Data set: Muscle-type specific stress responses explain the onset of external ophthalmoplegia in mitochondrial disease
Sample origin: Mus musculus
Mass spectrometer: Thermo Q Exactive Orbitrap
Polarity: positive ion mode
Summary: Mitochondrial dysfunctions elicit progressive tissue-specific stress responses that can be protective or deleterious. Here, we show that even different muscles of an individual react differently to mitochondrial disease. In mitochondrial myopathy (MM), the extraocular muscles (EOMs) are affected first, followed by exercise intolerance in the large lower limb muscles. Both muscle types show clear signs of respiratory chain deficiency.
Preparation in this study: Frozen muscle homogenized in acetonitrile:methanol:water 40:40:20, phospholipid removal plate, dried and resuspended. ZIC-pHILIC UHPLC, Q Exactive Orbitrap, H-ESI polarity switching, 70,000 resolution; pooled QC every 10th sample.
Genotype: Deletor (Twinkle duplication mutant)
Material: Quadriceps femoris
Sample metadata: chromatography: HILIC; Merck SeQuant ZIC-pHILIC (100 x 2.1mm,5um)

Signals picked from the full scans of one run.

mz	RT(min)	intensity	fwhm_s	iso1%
279.086	9.49	1.2e6	19	-
241.034	9.49	1.2e6	14	-
241.087	9.49	1.0e6	5	-
116.071	9.49	7.1e5	23	-
121.063	9.49	5.7e5	13	-
550.236	9.49	5.6e5	7	-
274.092	9.51	6.9e5	9	-
72.044	9.51	3.6e5	8	-
138.600	9.53	2.1e6	10	-
310.114	9.53	1.4e6	13	-
453.221	9.53	5.8e5	15	-
277.189	9.55	3.3e5	7	-
134.081	9.57	1.2e6	13	-
102.091	9.57	6.4e5	9	-
120.060	9.57	5.3e5	5	-
364.117	9.57	5.0e5	15	-
148.097	9.57	3.2e5	9	-
193.144	9.57	2.9e5	12	-
130.086	9.57	2.8e5	7	-
350.121	9.57	2.3e5	14	-
285.156	9.59	1.0e6	9	-
179.129	9.59	3.2e5	3	-
234.134	9.59	2.8e5	6	-
130.159	9.59	2.5e5	7	-
203.223	9.61	7.4e5	17	-
123.040	9.61	7.4e5	17	-
187.108	9.61	7.4e5	10	-
194.118	9.61	5.7e5	28	-
356.157	9.61	4.9e5	7	-
260.172	9.61	2.3e5	7	-
56.013	9.61	1.6e5	13	-
191.103	9.63	2.2e6	9	7
332.147	9.63	1.4e6	9	-
589.298	9.63	7.2e5	16	78
86.060	9.63	4.8e5	15	-
72.081	9.63	4.6e5	20	-
346.107	9.63	4.5e5	12	-
84.045	9.63	4.5e5	9	-
358.197	9.63	2.3e5	7	-
143.082	9.63	2.1e5	7	-
56.050	9.65	8.4e5	22	-
146.081	9.65	7.6e5	10	-
212.087	9.65	3.3e5	9	-
213.094	9.65	2.8e5	13	-
164.067	9.65	2.4e5	12	-
234.077	9.65	2.3e5	7	-
189.087	9.65	2.0e5	7	-
240.143	9.65	1.8e5	9	-
299.135	9.65	1.8e5	7	-
178.108	9.65	1.8e5	7	-
128.071	9.65	1.8e5	6	-
114.091	9.65	1.4e5	9	-
168.069	9.65	1.4e5	6	-
160.097	9.65	1.3e5	8	-
256.166	9.65	1.2e5	6	-
212.085	9.67	3.3e5	13	-
131.118	9.67	1.5e5	7	-
227.114	9.67	1.3e5	7	-
205.108	9.67	1.3e5	6	-
255.109	9.67	8.7e4	5	-
190.108	9.69	8.3e5	20	-
129.066	9.69	3.9e5	9	-
250.051	9.69	3.7e5	7	-
331.154	9.69	3.2e5	10	-
225.132	9.69	3.0e5	16	-
137.046	9.69	2.9e5	14	-
247.129	9.69	2.6e5	7	-
214.119	9.69	1.5e5	8	-
146.981	9.69	1.5e5	8	-
156.077	9.69	1.1e5	7	-
124.041	9.69	1.0e5	6	-
237.098	9.69	8.7e4	6	-
59.061	9.71	1.4e6	20	-
61.040	9.71	1.0e6	17	-
498.233	9.71	4.6e5	6	-
88.076	9.71	3.4e5	26	-
144.982	9.71	3.0e5	14	-
296.066	9.71	2.5e5	7	-
308.092	9.71	2.5e5	12	-
177.069	9.71	2.4e5	6	-
315.159	9.71	2.1e5	7	-
70.065	9.71	2.0e5	14	-
287.135	9.71	1.6e5	8	-
268.141	9.71	1.0e5	6	-
222.113	9.73	5.6e5	22	-
280.092	9.73	3.8e5	7	-
257.153	9.73	2.1e5	8	-
308.591	9.73	2.1e5	6	-
144.066	9.73	9.1e4	6	-
143.049	9.75	1.4e6	3	-
60.081	9.75	1.2e6	6	-
170.058	9.75	3.5e5	8	-
309.227	9.75	2.3e5	12	-
245.081	9.77	1.4e6	8	-
247.140	9.77	1.2e6	9	-
362.084	9.77	8.4e5	8	-
366.145	9.77	6.6e5	9	-
171.149	9.77	5.8e5	24	-
305.146	9.77	4.2e5	10	-
158.154	9.77	2.4e5	13	-
